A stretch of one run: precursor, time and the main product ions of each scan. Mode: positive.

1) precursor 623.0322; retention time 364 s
184.0731 138
393.9726 227
415.9728 125
455.9826 123
475.9933 223
477.9904 360
540.0051 999
541.0103 133
558.0190 322
623.0312 909

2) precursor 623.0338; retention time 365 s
184.0748 247
393.9683 302
413.9814 191
415.9692 178
455.9843 168
475.9945 279
477.9908 394
540.0058 999
558.0141 330
623.0320 925

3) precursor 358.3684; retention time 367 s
106.0740 52
106.0892 66
155.0924 25
294.2010 24
314.1546 23
314.3454 35
340.3568 137
341.3397 24
356.3325 88
358.3637 999

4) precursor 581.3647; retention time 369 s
109.1020 15
148.0026 13
155.0720 21
184.0749 144
314.3418 22
327.2318 18
370.1565 16
578.3637 18
579.3965 16
581.3644 999

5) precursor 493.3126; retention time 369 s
104.1106 72
127.0326 22
171.0729 15
184.0732 182
216.0974 15
228.1439 16
315.1925 14
381.1972 28
490.3990 18
493.3105 999

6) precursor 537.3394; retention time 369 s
125.0080 26
183.1007 22
184.0731 103
199.0955 34
208.1345 22
242.0830 33
485.2442 25
502.2636 20
535.3137 23
537.3360 999

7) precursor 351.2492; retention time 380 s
98.9751 37
143.0228 34
143.0901 49
149.0251 120
227.2036 49
264.2738 39
280.3061 44
349.1998 36
349.2365 42
351.2481 999

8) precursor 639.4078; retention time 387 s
184.0755 88
202.0965 21
241.1291 20
301.1394 21
341.2133 43
342.2075 26
353.2621 34
363.2343 21
636.3843 22
639.4047 999

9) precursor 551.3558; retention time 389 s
104.0889 10
125.0077 9
155.0690 9
173.1312 10
184.0740 161
199.0937 13
339.2276 9
425.2106 18
465.2291 12
551.3558 999

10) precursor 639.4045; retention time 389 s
160.0118 21
184.0756 268
287.1497 24
341.2101 51
343.1750 33
351.2563 32
359.1476 22
637.2031 22
637.3800 29
639.4086 999

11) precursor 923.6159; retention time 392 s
323.1983 406
324.1953 62
341.2073 999
342.2149 302
364.2292 49
429.3531 44
429.3739 45
619.4188 50
921.9727 66
922.0340 101

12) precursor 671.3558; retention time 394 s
184.0730 196
341.2109 189
344.2211 145
347.2145 132
351.1935 117
351.2581 142
371.1617 366
373.1589 999
374.1682 223
671.3615 715

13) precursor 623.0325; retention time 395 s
184.0746 170
331.9562 136
393.9711 266
413.9753 130
455.9839 238
475.9952 295
477.9891 365
540.0050 999
558.0150 288
623.0318 951

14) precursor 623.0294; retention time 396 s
331.9529 149
393.9696 249
413.9722 173
415.9707 128
455.9864 217
475.9950 270
477.9868 326
540.0057 999
558.0181 278
623.0320 792

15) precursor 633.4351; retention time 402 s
143.0280 14
184.0741 25
187.1167 13
203.0570 15
219.0187 16
253.1954 18
333.2287 16
631.3342 21
631.4096 45
633.4318 999

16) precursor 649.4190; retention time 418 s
173.1324 71
184.0735 223
331.2172 100
335.1334 65
335.2577 999
336.2592 214
347.1894 992
348.1942 247
647.4001 168
649.4127 136

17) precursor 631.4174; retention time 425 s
184.0712 141
255.2113 123
271.1956 108
299.2105 114
315.1958 136
316.1955 116
317.2057 138
331.2173 132
628.5026 121
631.4122 999

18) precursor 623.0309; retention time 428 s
331.9548 149
393.9730 242
415.9802 197
455.9881 199
475.9969 182
477.9889 392
540.0068 999
541.0007 120
558.0191 296
623.0340 909

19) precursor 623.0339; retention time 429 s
331.9551 153
393.9702 185
413.9794 149
415.9743 171
455.9915 244
475.9934 206
477.9914 457
540.0094 999
558.0203 318
623.0383 913

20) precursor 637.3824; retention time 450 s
184.0755 59
226.9532 50
301.2060 47
601.2935 72
601.4060 999
602.4118 285
603.4127 104
635.3954 46
635.4201 56
637.3864 429

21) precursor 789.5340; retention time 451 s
125.0007 40
184.0745 999
185.0778 64
186.0785 27
789.5308 248

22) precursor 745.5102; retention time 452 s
109.1068 37
184.0750 797
185.0751 73
226.9491 35
250.1825 34
335.2559 36
381.2165 32
605.4256 34
605.5051 36
745.5056 999

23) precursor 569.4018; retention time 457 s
117.0696 14
187.1288 14
263.1314 15
287.1440 21
312.3055 14
317.2127 23
340.1953 17
437.3466 15
567.3852 23
569.4013 999

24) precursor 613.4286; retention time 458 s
109.1054 71
167.1059 65
184.0725 115
187.0994 74
211.1477 74
327.2175 93
395.2528 88
571.3915 81
611.3936 115
613.4300 999

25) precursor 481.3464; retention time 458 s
95.0864 42
110.0910 27
169.0441 27
181.0594 23
263.2289 22
313.2726 24
479.2104 23
479.2823 27
479.3301 24
481.3495 999

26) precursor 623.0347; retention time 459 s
331.9538 88
393.9706 198
413.9760 171
415.9706 104
455.9883 117
475.9926 305
477.9886 311
540.0049 999
558.0198 267
623.0339 644

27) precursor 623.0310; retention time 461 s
331.9521 169
393.9708 271
413.9762 139
415.9754 188
455.9911 260
475.9903 225
477.9898 443
540.0044 735
558.0117 261
623.0286 999

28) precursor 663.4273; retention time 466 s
184.0741 999
185.0793 101
191.1812 92
337.1807 144
339.2008 112
349.2297 279
622.0011 79
661.3047 89
661.4848 933
663.4288 555

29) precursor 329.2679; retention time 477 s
107.0914 72
124.9967 106
163.0780 55
184.0769 999
197.1408 56
236.2370 382
237.2460 65
327.3488 68
327.3906 56
329.2715 95

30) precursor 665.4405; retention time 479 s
184.0737 186
323.1983 108
339.1918 115
349.2406 263
350.2365 112
351.2473 112
357.2021 133
663.3597 254
663.4118 534
665.4399 999

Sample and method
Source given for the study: animalia
MS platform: maXis
Preparation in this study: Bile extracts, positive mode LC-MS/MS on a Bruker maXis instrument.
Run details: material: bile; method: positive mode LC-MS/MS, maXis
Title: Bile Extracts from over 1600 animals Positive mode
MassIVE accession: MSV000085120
